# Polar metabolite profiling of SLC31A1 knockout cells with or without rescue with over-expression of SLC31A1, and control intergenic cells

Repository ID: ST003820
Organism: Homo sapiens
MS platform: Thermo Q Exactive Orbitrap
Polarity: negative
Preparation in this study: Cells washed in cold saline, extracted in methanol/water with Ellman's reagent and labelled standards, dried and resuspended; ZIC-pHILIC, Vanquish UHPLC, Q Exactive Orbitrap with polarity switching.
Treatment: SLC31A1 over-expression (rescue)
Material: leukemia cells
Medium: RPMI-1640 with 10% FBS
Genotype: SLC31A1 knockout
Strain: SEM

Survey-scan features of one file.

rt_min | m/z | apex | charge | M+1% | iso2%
18.93 | 146.966 | 2.2e6 | - | - | -
18.96 | 100.986 | 1.7e6 | - | - | -
18.99 | 94.993 | 6.4e5 | - | - | -
19.10 | 76.970 | 1.6e6 | - | - | -
19.12 | 96.977 | 7.5e5 | - | - | -
19.12 | 400.868 | 2.8e5 | - | - | -
19.15 | 146.966 | 2.5e6 | - | - | -
19.18 | 94.993 | 6.8e5 | - | - | -
19.26 | 146.966 | 2.6e6 | - | - | -
19.26 | 80.965 | 6.2e5 | - | - | -
19.26 | 105.019 | 5.2e5 | - | - | -
19.37 | 138.020 | 8.2e5 | - | - | -
19.40 | 116.929 | 2.7e6 | - | - | -
19.40 | 76.970 | 1.6e6 | - | - | -
19.43 | 105.019 | 5.3e5 | - | - | -
19.54 | 96.977 | 7.9e5 | - | - | -
19.56 | 100.986 | 1.1e6 | - | - | -
19.56 | 138.020 | 8.2e5 | - | - | -
19.59 | 76.970 | 1.6e6 | - | - | -
19.67 | 138.020 | 7.8e5 | - | - | -
19.76 | 100.986 | 1.0e6 | - | - | -
19.76 | 105.019 | 6.0e5 | - | - | -
19.78 | 96.977 | 7.6e5 | - | - | -
19.84 | 80.965 | 6.7e5 | - | - | -
19.84 | 134.047 | 6.1e5 | - | - | -
